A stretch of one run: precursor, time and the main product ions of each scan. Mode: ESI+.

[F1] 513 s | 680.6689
Peak           Product m/z    int [%]
1              59.0619        11
2              264.2678       1
3              369.3585       1
4              383.3205       1
5              407.3162       1
6              439.2056       2
7              495.2673       8
8              551.3292       11
9              575.5078       1
10             604.6050       3
11             607.3909       17
12             622.6198       1
13             662.6538       1
14             663.4542       58
15             680.6671       100

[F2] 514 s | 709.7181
Peak           Product m/z    int [%]
1              88.1125        21
2              89.1141        1
3              264.2668       2
4              430.2429       1
5              586.5791       1
6              586.6125       2
7              594.5123       1
8              604.5974       3
9              604.6189       5
10             604.6406       3
11             622.5909       1
12             622.6165       6
13             664.4464       3
14             669.2256       1
15             692.4910       1
16             709.7179       100

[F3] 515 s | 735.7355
Peak           Product m/z    int [%]
1              59.0634        1
2              88.1127        16
3              184.0678       2
4              184.0762       2
5              185.0755       2
6              264.2715       1
7              351.2349       1
8              559.4811       1
9              610.2615       1
10             617.1700       4
11             630.6213       14
12             648.6183       7
13             648.6558       3
14             653.5417       4
15             670.3682       1
16             694.1280       1
17             718.7294       1
18             735.7341       100

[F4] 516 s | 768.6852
Peak           Product m/z    int [%]
1              88.1120        11
2              184.0736       1
3              282.2792       6
4              389.3015       4
5              389.3193       1
6              579.5172       4
7              579.5436       9
8              602.9753       1
9              627.5128       2
10             627.5538       2
11             653.5417       1
12             706.8849       3
13             710.6142       1
14             733.6796       1
15             751.5393       1
16             751.5778       1
17             751.6945       2
18             768.6863       100

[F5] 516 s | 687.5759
Peak           Product m/z    int [%]
1              135.1168       1
2              147.1138       1
3              149.0226       8
4              150.0257       3
5              161.1325       2
6              167.0338       2
7              205.0863       2
8              279.1597       6
9              280.1635       5
10             287.2722       1
11             301.2151       3
12             319.2276       14
13             369.3532       52
14             391.2864       12
15             392.2867       18
16             669.5673       4
17             670.6278       1
18             687.5718       100

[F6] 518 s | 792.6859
Peak           Product m/z    int [%]
1              88.1123        8
2              184.0725       2
3              310.3107       45
4              311.3126       2
5              385.2746       27
6              491.3779       3
7              493.3865       6
8              493.4131       2
9              519.4070       4
10             577.5245       2
11             603.5421       5
12             607.5672       3
13             641.5571       3
14             651.5258       2
15             774.5657       3
16             775.5403       2
17             775.6257       3
18             792.6743       100

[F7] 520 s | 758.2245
Peak           Product m/z    int [%]
1              147.0642       1
2              184.0728       16
3              207.0321       1
4              221.0855       2
5              281.0522       10
6              295.1046       1
7              326.9717       1
8              341.0176       4
9              355.0717       4
10             415.0339       3
11             429.0912       6
12             503.1082       11
13             741.5195       1
14             758.2217       100

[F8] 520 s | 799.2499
Peak           Product m/z    int [%]
1              59.0619        6
2              149.0239       13
3              150.0241       2
4              167.0306       4
5              184.0745       3
6              261.1521       2
7              279.1581       6
8              391.2835       44
9              392.2858       36
10             409.3173       2
11             650.6155       2
12             737.4332       3
13             737.4584       4
14             739.3297       3
15             755.4349       2
16             781.4641       3
17             782.6206       3
18             799.2540       100

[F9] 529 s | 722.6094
Peak           Product m/z    int [%]
1              147.1148       2
2              161.1309       2
3              203.1789       1
4              243.2089       2
5              287.2741       1
6              301.2169       3
7              319.2262       3
8              337.2364       3
9              369.3528       100
10             370.3543       4
11             371.3572       3
12             607.5657       2
13             635.5455       4
14             669.5609       2
15             687.5706       10
16             705.5034       9
17             705.5836       6
18             722.6122       52

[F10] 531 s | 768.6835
Peak           Product m/z    int [%]
1              88.1124        5
2              89.1160        1
3              184.0704       1
4              310.3110       1
5              467.3772       17
6              481.3896       1
7              495.4068       11
8              579.5365       16
9              627.5314       3
10             686.4468       2
11             766.1595       1
12             766.2006       1
13             768.6799       100

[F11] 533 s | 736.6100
Peak           Product m/z    int [%]
1              88.1116        1
2              102.1278       2
3              178.9993       5
4              194.9951       1
5              369.3490       1
6              383.3665       2
7              413.2624       1
8              431.2837       10
9              447.2771       1
10             449.2912       2
11             618.1885       1
12             634.3553       2
13             635.5434       2
14             683.5648       4
15             701.5773       28
16             718.6098       1
17             719.5881       13
18             736.6091       100

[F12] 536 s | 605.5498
Peak           Product m/z    int [%]
1              215.1402       1
2              223.0502       1
3              271.2052       1
4              279.1139       3
5              335.1793       2
6              545.4642       1
7              549.2588       1
8              605.5476       100

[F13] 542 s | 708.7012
Peak           Product m/z    int [%]
1              59.0615        7
2              88.1120        7
3              368.3406       2
4              369.3434       2
5              385.3445       2
6              407.3122       5
7              409.3276       4
8              429.2499       3
9              430.2432       3
10             593.5026       4
11             593.5407       3
12             603.5327       5
13             659.6641       4
14             673.5451       2
15             691.4902       3
16             691.5757       3
17             691.7340       2
18             708.6995       100

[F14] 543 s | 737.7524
Peak           Product m/z    int [%]
1              59.0615        16
2              88.1118        19
3              178.9993       9
4              179.9997       5
5              194.9974       4
6              431.2814       9
7              432.2865       19
8              449.2963       4
9              579.5363       36
10             612.7479       4
11             619.5026       6
12             632.6375       15
13             650.6470       4
14             684.5719       16
15             702.5825       73
16             720.5172       19
17             720.5954       28
18             737.7476       100

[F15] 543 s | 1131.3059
Peak           Product m/z    int [%]
1              184.0681       2
2              281.0500       2
3              342.0211       1
4              355.0692       4
5              356.0699       2
6              371.1003       5
7              372.1060       3
8              429.0892       3
9              430.0922       1
10             445.1194       4
11             446.1230       2
12             520.1365       1
13             905.6508       1
14             983.4601       1
15             1069.4603      1
16             1071.1003      1
17             1071.5813      2
18             1131.3022      100

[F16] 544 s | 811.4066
Peak           Product m/z    int [%]
1              184.0717       7
2              185.0753       1
3              709.3821       28
4              794.5726       1
5              811.4106       100

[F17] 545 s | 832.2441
Peak           Product m/z    int [%]
1              184.0717       1
2              221.0827       3
3              266.9984       1
4              281.0508       5
5              295.1036       1
6              341.0187       2
7              355.0701       16
8              415.0391       1
9              429.0906       3
10             503.1117       3
11             577.1290       2
12             649.5158       4
13             773.5162       5
14             815.2161       1
15             832.2460       100

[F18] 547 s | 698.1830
Peak           Product m/z    int [%]
1              370.3498       1
2              498.1428       1
3              521.1439       10
4              550.1804       1
5              594.1760       16
6              638.1642       100
7              656.1741       14
8              698.1801       67

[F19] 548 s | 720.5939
Peak           Product m/z    int [%]
1              243.2035       3
2              313.1461       4
3              317.2079       5
4              335.2220       11
5              369.3572       86
6              579.5344       44
7              616.1778       25
8              618.1901       9
9              660.1267       6
10             660.1517       9
11             661.1294       6
12             661.1617       3
13             674.2182       4
14             685.5652       6
15             703.5638       14
16             703.5884       3
17             703.6012       3
18             720.5922       100

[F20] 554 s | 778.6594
Peak           Product m/z    int [%]
1              88.1122        2
2              209.0097       1
3              221.0469       11
4              237.0445       3
5              461.2905       5
6              473.3274       17
7              479.3054       1
8              489.3281       3
9              491.3400       5
10             617.1835       5
11             701.5541       1
12             713.5610       2
13             725.6138       8
14             731.5795       2
15             743.6215       75
16             760.6556       2
17             761.6382       14
18             778.6594       100

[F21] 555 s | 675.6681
Peak           Product m/z    int [%]
1              360.3521       32
2              616.1783       1
3              638.5893       1
4              640.6293       100
5              658.6419       5
6              675.6669       14

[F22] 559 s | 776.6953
Peak           Product m/z    int [%]
1              88.1122        6
2              102.0916       3
3              118.0850       2
4              118.9697       1
5              119.0281       7
6              360.3497       11
7              385.2720       2
8              616.1788       3
9              640.6290       100
10             658.6331       1
11             675.6646       18
12             680.6203       5
13             716.4497       4
14             716.5547       2
15             716.5853       2
16             740.6548       2
17             758.5226       2
18             759.7218       9

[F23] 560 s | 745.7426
Peak           Product m/z    int [%]
1              59.0648        3
2              88.0766        5
3              88.1129        40
4              369.3626       1
5              370.3528       1
6              604.5850       1
7              641.6161       1
8              641.6404       1
9              679.6109       1
10             679.6339       1
11             680.6204       5
12             685.6177       1
13             685.6443       2
14             687.5640       1
15             743.4149       1
16             745.7422       100

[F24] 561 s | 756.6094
Peak           Product m/z    int [%]
1              337.2425       12
2              355.2560       1
3              360.3512       1
4              369.3461       1
5              397.2926       2
6              416.3084       1
7              636.5327       1
8              696.5907       24
9              756.6119       100

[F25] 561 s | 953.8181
Peak           Product m/z    int [%]
1              149.0241       4
2              205.0848       7
3              279.1593       37
4              296.1840       2
5              360.3533       6
6              622.2896       2
7              638.5699       2
8              640.6324       100
9              658.6417       7
10             675.6682       61
11             846.5330       2
12             846.5671       1
13             891.5924       1

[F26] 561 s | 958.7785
Peak           Product m/z    int [%]
1              301.1413       26
2              663.4542       1
3              679.6190       1
4              680.6238       100
5              958.7794       41

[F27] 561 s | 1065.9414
Peak           Product m/z    int [%]
1              149.0251       7
2              167.0325       2
3              261.1457       3
4              279.1575       7
5              310.3090       7
6              391.2854       100
7              408.3068       2
8              408.3191       3
9              639.6282       2
10             640.6284       59
11             641.5900       10
12             658.6283       4
13             675.6722       24
14             675.7126       2
15             680.6332       2
16             1048.8785      19
17             1048.9281      2
18             1065.9457      48

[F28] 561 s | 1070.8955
Peak           Product m/z    int [%]
1              413.2667       69
2              663.4487       2
3              680.6245       75
4              761.5453       1
5              1070.8979      100

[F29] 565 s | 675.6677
Peak           Product m/z    int [%]
1              360.3529       14
2              616.1755       3
3              640.6306       100
4              658.6428       3
5              675.6693       12

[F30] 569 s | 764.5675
Peak           Product m/z    int [%]
1              88.1120        1
2              101.1071       1
3              102.1273       18
4              184.0726       1
5              369.3548       1
6              413.2640       1
7              579.5359       26
8              616.1783       5
9              617.1810       24
10             623.5027       1
11             663.4511       1
12             663.5741       1
13             682.6392       2
14             702.6014       2
15             704.2855       1
16             729.6079       1
17             764.5698       100

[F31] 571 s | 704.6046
Peak           Product m/z    int [%]
1              135.1164       1
2              147.1151       2
3              161.1310       2
4              175.1473       1
5              189.1622       2
6              203.1773       1
7              233.2231       1
8              243.2107       2
9              259.2383       1
10             287.2743       1
11             301.2152       3
12             319.2274       18
13             369.3527       100
14             687.5737       51

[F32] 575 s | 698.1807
Peak           Product m/z    int [%]
1              498.1490       2
2              521.1420       11
3              550.1796       1
4              579.1472       1
5              594.1696       17
6              638.1602       100
7              656.1711       14
8              698.1821       64

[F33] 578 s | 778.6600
Peak           Product m/z    int [%]
1              193.0150       2
2              209.0118       1
3              221.0467       12
4              237.0426       5
5              461.2946       5
6              473.3302       20
7              489.3235       3
8              491.3405       5
9              616.1764       1
10             617.1821       4
11             713.5741       2
12             725.6118       8
13             731.5911       4
14             743.6234       90
15             760.6483       3
16             760.7531       1
17             761.6352       16
18             778.6591       100

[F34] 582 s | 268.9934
Peak           Product m/z    int [%]
1              64.9271        3
2              102.1325       3
3              104.9905       11
4              105.0020       2
5              128.9516       5
6              147.0020       2
7              164.9528       10
8              166.9512       100
9              184.9597       2
10             186.9904       18
11             194.9542       6
12             194.9644       3
13             210.1673       3
14             210.9999       2
15             233.2192       2
16             251.1995       3
17             251.9708       6
18             252.1343       4

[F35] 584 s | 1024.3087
Peak           Product m/z    int [%]
1              59.0618        3
2              184.0709       12
3              547.4379       1
4              767.6509       2
5              767.6775       1
6              768.6196       1
7              770.6865       1
8              813.1576       1
9              904.5624       2
10             964.5471       1
11             989.5385       1
12             1007.8134      1
13             1021.0599      1
14             1024.3127      100

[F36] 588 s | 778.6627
Peak           Product m/z    int [%]
1              193.0152       2
2              221.0465       11
3              237.0429       4
4              461.2931       5
5              473.3297       19
6              489.3174       3
7              491.3376       5
8              507.4441       3
9              521.4583       2
10             535.4749       2
11             617.1758       2
12             713.5804       2
13             725.6084       6
14             731.5917       3
15             743.6231       82
16             760.6463       2
17             761.6357       14
18             778.6612       100

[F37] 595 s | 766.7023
Peak           Product m/z    int [%]
1              102.1272       2
2              465.3963       5
3              467.4122       13
4              493.4263       16
5              495.4368       8
6              495.4651       2
7              507.4318       2
8              521.4562       10
9              523.4710       9
10             549.4841       7
11             551.4861       2
12             551.5120       4
13             577.5116       7
14             581.5447       3
15             605.5485       3
16             748.7500       5
17             749.5027       2
18             766.6934       100

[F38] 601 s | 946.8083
Peak           Product m/z    int [%]
1              203.1785       7
2              287.2356       7
3              337.2751       10
4              338.2783       9
5              339.2870       10
6              340.2934       7
7              600.5084       14
8              601.5121       14
9              623.5051       32
10             624.5087       91
11             625.5129       100
12             626.5247       29
13             627.5275       31
14             647.4960       13
15             648.5073       11
16             649.5150       15
17             929.7545       60
18             943.7622       8

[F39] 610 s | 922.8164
Peak           Product m/z    int [%]
1              573.4866       15
2              575.5048       34
3              576.5081       75
4              577.5127       68
5              597.4886       6
6              599.5037       49
7              600.5067       16
8              601.5188       46
9              623.5055       31
10             624.5041       15
11             625.5204       88
12             627.5333       16
13             648.5077       18
14             649.5107       31
15             651.5323       18
16             887.7534       11
17             905.7615       100
18             919.8420       7

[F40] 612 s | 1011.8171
Peak           Product m/z    int [%]
1              59.0635        1
2              429.3745       12
3              430.3779       10
4              445.3700       4
5              446.3695       3
6              468.3537       1
7              663.5010       1
8              852.7236       1
9              906.7118       1
10             924.7125       2
11             926.6997       1
12             926.7396       5
13             929.7463       13
14             951.7468       37
15             953.7554       31
16             967.7267       3
17             967.7705       1
18             1011.8264      100

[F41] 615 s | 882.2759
Peak           Product m/z    int [%]
1              576.8010       1
2              577.8108       14
3              578.8207       14
4              579.8220       13
5              580.8278       6
6              581.8308       2
7              581.8617       1
8              597.4861       1
9              608.8918       1
10             609.8685       9
11             610.8768       8
12             611.8611       2
13             611.8872       3
14             612.8810       2
15             613.8984       1
16             877.7249       4
17             882.2711       100

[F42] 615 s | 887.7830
Peak           Product m/z    int [%]
1              59.0622        5
2              565.4922       1
3              581.8312       3
4              582.8392       8
5              583.8441       5
6              613.8920       2
7              614.9012       5
8              615.9122       2
9              786.5994       2
10             869.8530       1
11             870.7676       1
12             884.9852       1
13             887.7848       100

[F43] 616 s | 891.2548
Peak           Product m/z    int [%]
1              264.2680       4
2              265.2713       1
3              586.5913       4
4              587.5864       1
5              888.4029       1
6              891.2551       100

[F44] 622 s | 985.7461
Peak           Product m/z    int [%]
1              102.1282       1
2              827.7212       1
3              903.7435       100
4              927.7380       66

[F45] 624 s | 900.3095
Peak           Product m/z    int [%]
1              287.2366       7
2              576.5046       13
3              577.5182       50
4              578.5235       100
5              579.5270       53
6              595.8514       11
7              596.8578       9
8              599.5026       11
9              600.5071       23
10             601.5119       16
11             602.5217       6
12             611.8829       6
13             625.5161       11
14             626.5236       31
15             627.5264       21
16             882.7597       17
17             883.7698       31
18             900.3156       51

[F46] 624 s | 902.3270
Peak           Product m/z    int [%]
1              577.5163       1
2              578.5206       3
3              579.5270       4
4              580.5273       4
5              581.5309       1
6              596.8566       4
7              597.8649       42
8              598.8729       3
9              601.5123       1
10             602.5130       1
11             612.8887       2
12             613.8923       24
13             614.9020       2
14             627.5276       1
15             628.5355       1
16             884.7678       1
17             885.7707       1
18             902.3286       100

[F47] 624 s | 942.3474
Peak           Product m/z    int [%]
1              59.0616        13
2              88.1125        9
3              603.5168       4
4              614.6179       7
5              638.6444       4
6              882.5852       4
7              884.7170       4
8              925.8810       8
9              942.3478       100

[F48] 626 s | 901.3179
Peak           Product m/z    int [%]
1              339.2881       3
2              577.5163       5
3              578.5201       15
4              579.5257       16
5              580.5272       6
6              600.5078       3
7              601.5201       99
8              602.5240       100
9              603.5340       45
10             604.5392       47
11             613.8917       15
12             626.5271       3
13             627.5286       5
14             628.5309       3
15             866.7759       3
16             883.7717       8
17             884.7791       21
18             901.3218       10

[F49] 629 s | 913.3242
Peak           Product m/z    int [%]
1              607.8542       6
2              608.8605       45
3              609.8668       51
4              610.8730       45
5              611.8794       34
6              612.8860       23
7              613.8919       11
8              614.8952       1
9              910.4052       2
10             913.3223       100

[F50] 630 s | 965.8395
Peak           Product m/z    int [%]
1              59.0614        3
2              445.3567       1
3              445.3763       1
4              503.4163       1
5              601.5273       1
6              864.7589       1
7              880.7461       17
8              883.7524       1
9              905.7598       23
10             906.3307       1
11             907.7689       15
12             921.7636       2
13             930.7392       1
14             930.8124       1
15             948.8000       1
16             965.8276       100

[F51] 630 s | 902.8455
Peak           Product m/z    int [%]
1              575.5020       2
2              576.5072       4
3              577.5182       7
4              578.5231       8
5              579.5267       8
6              599.5038       4
7              600.5084       13
8              601.5193       40
9              602.5242       86
10             603.5292       100
11             604.5396       58
12             605.5438       63
13             627.5366       2
14             628.5402       9
15             629.5429       13
16             867.7729       7
17             885.7861       46
18             899.9275       4

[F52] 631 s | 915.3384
Peak           Product m/z    int [%]
1              609.8683       9
2              610.8742       56
3              611.8806       59
4              612.8870       44
5              613.8937       20
6              614.8971       3
7              912.4119       2
8              915.3352       100

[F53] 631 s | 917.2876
Peak           Product m/z    int [%]
1              610.8753       1
2              610.9285       2
3              611.8820       26
4              612.8861       100
5              613.8927       80
6              614.8976       18
7              615.8995       2
8              914.4240       4

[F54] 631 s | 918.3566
Peak           Product m/z    int [%]
1              611.9088       4
2              612.8874       27
3              613.8927       82
4              614.9005       28
5              615.8967       3
6              915.4254       3
7              918.3539       100

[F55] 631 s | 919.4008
Peak           Product m/z    int [%]
1              612.8877       11
2              613.8926       77
3              614.8965       100
4              615.9022       15
5              916.4203       3

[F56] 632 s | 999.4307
Peak           Product m/z    int [%]
1              100.1123       1
2              102.1285       10
3              103.0836       1
4              116.1397       1
5              301.1478       2
6              301.1595       1
7              302.1474       1
8              303.1492       2
9              719.5541       1
10             720.5438       1
11             720.5857       10
12             721.5416       1
13             721.5817       13
14             917.2048       2
15             917.2607       5
16             931.7827       2
17             931.8093       3
18             999.4299       100

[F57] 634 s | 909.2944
Peak           Product m/z    int [%]
1              577.5217       4
2              579.5396       7
3              580.5404       3
4              599.4918       3
5              601.5291       7
6              603.5370       3
7              604.8380       9
8              605.8355       4
9              605.8596       6
10             606.8497       10
11             607.8586       12
12             608.8640       4
13             609.8719       9
14             610.8696       3
15             626.5653       4
16             627.5441       4
17             844.3625       3
18             909.2998       100

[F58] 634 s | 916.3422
Peak           Product m/z    int [%]
1              610.8753       3
2              611.8805       35
3              612.8881       31
4              613.8928       12
5              614.8967       1
6              616.5334       1
7              916.3456       100

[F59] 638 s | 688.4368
Peak           Product m/z    int [%]
1              149.0214       6
2              161.1325       4
3              279.1576       4
4              295.2238       4
5              367.3492       5
6              368.1860       3
7              369.3516       100
8              391.2748       11
9              392.2775       3
10             392.2978       3
11             393.2796       4
12             393.2968       5
13             483.3766       9
14             653.5527       3
15             671.4595       3
16             671.4946       10
17             671.5294       3
18             688.4307       10

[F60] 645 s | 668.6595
Peak           Product m/z    int [%]
1              135.1161       2
2              147.1160       3
3              148.1191       2
4              149.1310       1
5              161.1320       3
6              162.1349       2
7              175.1470       2
8              234.2298       1
9              243.2099       2
10             244.2150       2
11             258.2289       2
12             259.2391       2
13             260.2466       1
14             288.2768       2
15             369.3528       53
16             370.3560       100
17             371.3595       81
18             651.6034       2

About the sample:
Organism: Mus musculus
This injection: material: plasma; treatment: high-fat diet plus streptozotocin; strain: C57BL/6; time: 24 weeks of age
Dataset: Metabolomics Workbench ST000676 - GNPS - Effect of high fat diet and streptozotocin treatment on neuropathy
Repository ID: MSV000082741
